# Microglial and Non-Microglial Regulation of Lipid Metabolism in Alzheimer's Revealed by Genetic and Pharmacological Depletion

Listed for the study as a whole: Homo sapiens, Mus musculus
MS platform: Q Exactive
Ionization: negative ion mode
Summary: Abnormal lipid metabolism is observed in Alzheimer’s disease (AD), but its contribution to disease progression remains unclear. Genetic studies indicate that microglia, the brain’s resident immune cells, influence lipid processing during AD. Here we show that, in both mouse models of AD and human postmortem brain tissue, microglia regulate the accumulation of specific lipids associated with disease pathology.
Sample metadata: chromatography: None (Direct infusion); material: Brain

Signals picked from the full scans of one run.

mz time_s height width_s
558.403 181 5.4e4 7
509.953 182 1.5e5 4
692.939 182 1.3e5 4
709.940 182 8.9e4 4
772.582 182 5.3e4 3
860.589 182 1.7e5 3
780.513 182 1.7e5 2
559.950 182 1.6e5 4
876.619 182 1.3e5 3
892.642 182 1.3e5 3
881.514 182 1.2e5 3
742.936 182 1.1e5 4
761.513 182 1.0e5 3
769.498 182 9.8e4 3
876.583 182 9.2e4 3
659.943 182 9.2e4 3
910.548 182 9.0e4 2
850.566 182 8.9e4 2
832.510 182 8.9e4 4
795.566 182 8.5e4 3
721.499 182 8.4e4 3
619.285 182 7.8e4 2
893.616 182 7.6e4 5
683.467 182 7.6e4 4
813.517 182 7.3e4 3
878.493 182 7.1e4 3
834.569 182 6.8e4 3
845.606 182 6.6e4 3
625.941 182 6.0e4 2
689.482 182 5.8e4 3
758.930 182 5.3e4 3
546.311 182 5.2e4 2
851.588 182 5.0e4 5
558.330 182 4.9e4 6
781.473 182 4.4e4 9
754.512 182 4.3e4 6
910.934 182 3.7e4 7
776.495 182 3.6e4 4
858.654 182 3.6e4 16
510.455 182 3.5e4 3
845.543 182 3.2e4 9
528.447 182 3.0e4 6
526.954 183 1.1e5 4
848.590 183 9.3e4 3
908.919 183 7.5e4 5
524.296 183 5.7e4 4
765.537 183 5.6e4 7
753.560 183 4.8e4 3
768.953 183 4.2e4 10
975.917 185 2.7e4 6
754.549 186 2.9e4 4
946.577 187 2.8e4 5
726.453 187 2.5e4 3
625.941 187 3.6e4 11
680.572 187 3.3e4 7
655.504 188 3.0e4 6
636.953 188 2.9e4 8
631.541 188 2.8e4 6
895.483 188 2.6e4 4
821.933 188 2.3e4 6
810.941 188 2.8e4 5
874.603 188 2.5e4 5
507.322 188 2.4e4 5
793.552 189 4.2e4 5
921.845 189 4.1e4 7
610.448 189 3.5e4 3
652.949 189 3.5e4 9
918.925 189 3.3e4 8
510.377 189 3.1e4 10
668.960 189 3.0e4 5
509.213 189 2.9e4 3
821.465 189 2.7e4 7
538.956 189 3.9e4 16
598.430 189 3.5e4 5
504.954 189 3.2e4 8
575.945 189 3.1e4 4
710.948 189 2.8e4 4
836.923 189 2.8e4 5
904.513 189 2.7e4 7
889.668 189 2.6e4 5
825.520 190 4.5e4 18
903.601 190 3.0e4 10
834.945 190 4.7e4 8
638.949 190 3.8e4 12
686.950 190 3.6e4 8
855.934 190 3.0e4 8
755.941 190 2.6e4 5
795.530 191 4.4e4 7
746.557 191 4.2e4 3
895.484 191 3.1e4 5
681.501 191 2.5e4 7
560.400 192 4.6e4 7
765.536 192 4.0e4 5
546.311 192 3.7e4 4
754.512 192 3.2e4 6
866.500 193 3.2e4 5
833.515 193 3.2e4 6
873.593 193 2.5e4 4
878.519 193 5.5e4 11
851.493 193 4.2e4 9
659.517 193 4.1e4 7
895.577 193 3.1e4 7
910.460 194 5.1e4 16
946.577 194 2.8e4 3
656.572 194 4.7e4 15
888.932 194 3.6e4 7
523.228 194 3.2e4 7
702.541 194 2.7e4 4
832.498 195 4.7e4 16
855.520 195 3.4e4 6
955.927 195 4.5e4 19
887.844 195 3.9e4 22
558.330 195 3.7e4 8
912.456 195 3.5e4 8
785.486 195 3.0e4 3
544.369 196 3.6e4 16
893.617 196 3.1e4 6
809.562 196 3.0e4 7
791.596 196 2.6e4 6
805.471 197 2.2e4 4
760.483 197 2.9e4 5
834.945 198 2.6e4 5
504.954 199 3.8e4 5
909.545 200 1.7e5 3
679.503 200 1.6e5 3
642.942 200 1.5e5 4
709.940 200 1.4e5 4
876.619 200 1.3e5 4
769.499 200 1.3e5 3
785.504 200 1.3e5 4
823.559 200 1.3e5 4
588.953 200 1.3e5 7
725.934 200 1.2e5 3
800.477 200 1.2e5 3
792.933 200 1.1e5 3
795.529 200 1.0e5 3
832.510 200 9.9e4 4
916.506 200 9.5e4 6
576.951 200 9.3e4 3
876.932 200 9.2e4 6
661.532 200 9.1e4 5
659.943 200 9.1e4 3
556.314 200 7.8e4 9
619.285 200 7.8e4 3
780.552 200 7.6e4 6
792.564 200 6.9e4 3
813.538 200 6.6e4 4
630.492 200 6.6e4 5
776.939 200 6.2e4 30
759.937 200 5.8e4 7
902.634 200 5.8e4 7
741.500 200 5.3e4 4
910.934 200 5.2e4 38
866.515 200 5.1e4 7
858.655 200 4.9e4 6
903.601 200 4.6e4 4
810.941 200 4.5e4 10
752.496 201 1.7e5 4
692.939 201 1.6e5 3
526.954 201 1.4e5 3
800.496 201 1.3e5 3
850.567 201 1.2e5 3
542.949 201 1.1e5 4
876.582 201 9.8e4 4
821.625 201 9.6e4 4
737.533 201 9.3e4 3
808.584 201 9.0e4 3
860.937 201 9.0e4 4
842.586 201 8.3e4 4
850.508 201 8.1e4 4
603.473 201 8.1e4 4
702.541 201 8.0e4 4
626.947 201 7.7e4 3
872.516 201 7.6e4 6
654.556 201 7.6e4 6
782.563 201 6.6e4 19
790.416 201 5.8e4 4
769.393 201 5.7e4 6
975.917 201 5.7e4 5
776.495 201 5.6e4 4
641.525 201 4.7e4 5
577.260 201 4.5e4 21
848.516 201 4.5e4 5
779.476 201 4.4e4 9
759.470 201 4.3e4 8
872.634 201 4.3e4 9
528.447 201 4.1e4 7
752.941 201 4.1e4 13
865.497 201 1.6e5 3
830.542 201 1.6e5 4
756.587 201 1.6e5 4
717.523 201 1.4e5 3
849.655 201 1.4e5 3
882.526 201 1.4e5 3
832.639 201 1.4e5 4
812.513 201 1.3e5 3
876.525 201 1.3e5 4
592.946 201 1.3e5 3
881.514 201 1.3e5 4
833.607 201 1.2e5 4
